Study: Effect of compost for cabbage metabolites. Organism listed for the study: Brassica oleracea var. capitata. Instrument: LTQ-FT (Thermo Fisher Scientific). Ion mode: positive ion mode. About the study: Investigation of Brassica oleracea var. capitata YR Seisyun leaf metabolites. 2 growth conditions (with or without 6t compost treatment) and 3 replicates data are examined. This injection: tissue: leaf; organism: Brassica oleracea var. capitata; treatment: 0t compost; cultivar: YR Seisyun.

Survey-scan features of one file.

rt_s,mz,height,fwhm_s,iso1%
75,154.001,5.5e3,7,-
75,405.461,4.9e3,18,-
75,309.986,4.5e3,7,-
76,313.991,4.3e3,27,-
81,380.032,1.3e4,14,-
81,269.948,5.1e3,19,-
83,154.000,4.5e3,48,-
86,309.004,2.4e4,14,-
86,377.041,6.5e3,9,-
86,304.645,5.3e3,42,-
87,376.033,6.1e3,19,-
89,1115.024,4.2e3,24,-
91,380.032,1.1e4,8,25
91,1125.613,4.5e3,113,-
94,311.001,3.0e4,20,-
96,267.951,1.9e4,18,-
96,1123.718,1.6e4,15,-
96,380.032,1.2e4,13,-
96,312.998,8.4e3,18,-
96,377.041,7.4e3,16,-
96,810.842,6.7e3,38,-
96,154.001,6.4e3,42,-
96,379.038,6.3e3,59,-
96,269.948,4.5e3,13,-
96,378.040,4.2e3,18,-
98,308.004,2.1e4,22,14
107,821.391,4.7e3,14,-
107,608.266,4.3e3,86,-
113,309.004,3.4e4,42,6
113,609.269,3.0e4,45,-
113,265.954,2.4e4,23,-
113,540.612,1.1e4,50,-
113,1101.618,8.5e3,27,-
113,153.998,5.4e3,27,-
113,313.992,5.1e3,45,-
113,829.390,4.7e3,16,-
118,1124.722,1.1e4,58,-
119,380.032,1.1e4,24,-
119,1362.769,5.7e3,29,-
126,265.954,2.0e4,11,-
126,307.989,5.0e3,13,-
127,236.182,7.2e3,11,-
138,265.954,3.1e4,17,-
138,267.951,2.6e4,40,-
138,609.238,2.1e4,22,-
138,380.032,1.4e4,22,20
138,312.998,1.3e4,48,-
138,810.340,1.1e4,27,86
138,540.946,9.7e3,8,63
138,405.210,8.6e3,21,-
138,307.989,8.5e3,15,-
138,304.646,8.4e3,61,-
138,154.000,7.8e3,18,-
138,1116.057,7.7e3,35,-
138,1123.535,7.3e3,29,-
138,1080.557,7.2e3,8,-
138,405.461,6.7e3,21,-
138,609.230,6.6e3,40,-
138,309.986,5.4e3,8,-
138,812.919,4.6e3,13,-
140,1101.633,9.8e3,133,73
142,1115.025,4.3e3,23,-
143,235.179,2.8e4,35,-
145,312.000,4.1e3,34,-
147,1123.716,1.5e4,10,-
149,311.001,2.5e4,10,-
151,540.947,5.2e3,24,-
162,308.008,5.6e3,10,-
162,154.000,5.2e3,21,-
164,311.001,2.5e4,22,-
164,267.951,1.9e4,44,-
164,380.032,1.1e4,18,-
164,307.989,4.5e3,13,-
171,310.997,4.2e3,16,-
177,309.004,2.9e4,34,-
177,311.001,2.6e4,8,-
177,265.954,1.7e4,37,-
177,1123.718,1.5e4,35,-
177,304.646,5.7e3,54,-
177,154.001,5.4e3,28,-
179,269.948,6.0e3,13,-
179,307.989,5.1e3,16,-
179,609.229,5.0e3,24,-
184,1125.600,4.5e3,34,-
192,380.032,1.3e4,24,-
192,269.948,5.7e3,13,-
194,267.951,2.0e4,10,-
194,312.998,8.6e3,60,-
195,311.001,3.1e4,21,-
195,265.953,1.9e4,10,-
197,1101.617,7.4e3,30,-
197,236.182,6.3e3,28,-
197,1337.877,4.4e3,39,-
199,378.035,3.5e4,15,-
205,236.184,2.4e4,12,-
205,380.032,1.0e4,13,-
205,308.997,4.3e3,24,-
212,267.951,1.7e4,19,-
216,265.954,1.6e4,21,-
220,311.001,2.4e4,20,-
220,1123.718,1.5e4,23,75
220,267.951,1.4e4,13,-
220,312.998,9.3e3,8,-
223,1126.046,5.1e3,80,-
229,312.998,6.2e3,11,-
231,265.954,3.9e4,22,-
231,236.184,3.9e4,39,-
231,267.951,3.7e4,5,-
231,304.641,3.4e4,222,-
231,810.437,3.2e4,8,93
231,609.238,3.1e4,22,24
231,540.612,2.9e4,5,74
231,1360.764,2.5e4,8,136
231,810.340,2.2e4,10,85
231,810.454,1.6e4,8,90
231,405.210,1.4e4,8,-
231,1101.633,1.4e4,39,55
231,834.409,1.2e4,8,52
231,405.460,1.2e4,10,-
231,304.646,1.2e4,10,-
231,154.000,1.1e4,8,-
231,609.229,1.1e4,11,-
231,612.290,9.4e3,22,-
231,811.901,8.6e3,21,-
231,811.877,8.5e3,8,-
231,657.266,8.0e3,22,-
231,818.898,7.9e3,17,-
231,269.948,7.4e3,11,-
231,1495.835,7.0e3,16,-
231,626.279,6.8e3,102,-
231,405.451,6.6e3,11,-
231,1217.518,6.5e3,15,-
231,570.827,6.1e3,13,-
231,309.986,5.9e3,13,-
231,1220.566,5.6e3,17,-
231,609.222,5.4e3,11,-
231,1080.219,4.9e3,22,252
231,1101.557,4.5e3,42,-
231,405.698,4.3e3,8,-
234,311.002,1.7e4,9,-
236,267.951,1.4e4,15,-
238,818.396,4.7e3,15,-
240,380.032,1.5e4,36,-
240,269.948,5.4e3,19,-
240,829.391,5.0e3,32,-
246,1124.721,1.1e4,82,-
251,265.954,1.0e4,10,-
259,609.269,3.1e4,30,-
259,309.004,3.0e4,7,-
259,236.184,2.7e4,20,-
259,377.041,8.6e3,23,-
259,269.948,6.3e3,23,-
259,1080.889,5.6e3,13,-
260,304.641,1.7e4,57,-
260,1123.534,6.4e3,13,62
260,154.001,5.9e3,16,-
262,379.038,5.8e3,19,-
262,378.041,4.3e3,23,-
264,1081.224,4.2e3,35,-
268,376.034,6.9e3,24,-
272,311.001,3.2e4,48,-
272,267.951,2.0e4,11,-
272,379.038,5.7e3,21,-
272,378.030,4.9e3,15,-
272,812.403,4.5e3,14,-
273,377.041,7.4e3,10,-
273,810.842,7.3e3,7,-
273,154.001,5.3e3,7,-
277,1101.616,7.3e3,13,-
283,154.000,5.3e3,14,-
285,267.951,1.7e4,13,-
285,540.612,8.9e3,21,79
285,307.989,5.3e3,14,-
286,380.032,1.2e4,53,22
286,312.998,9.5e3,44,-
286,810.842,7.0e3,24,-
286,304.646,6.1e3,80,-
286,154.001,5.4e3,20,-
286,311.999,4.9e3,13,-
291,269.948,4.7e3,37,-
297,379.038,4.8e3,16,-
299,309.004,2.0e4,11,-
299,267.951,1.5e4,15,-
306,609.269,2.4e4,26,-
309,380.032,1.1e4,17,-
309,154.000,4.7e3,33,-
310,311.995,3.8e4,34,16
310,267.951,1.4e4,12,-
318,376.038,4.0e4,15,-
318,312.998,8.2e3,8,-
319,267.951,1.2e4,8,-
319,380.032,1.1e4,12,-
319,844.459,4.6e3,78,-
329,309.004,2.4e4,30,-
335,236.184,2.1e4,13,-
339,311.001,3.2e4,71,-
339,236.184,3.2e4,34,-
339,309.004,3.0e4,13,-
339,267.951,2.3e4,42,-
339,304.641,2.0e4,58,-
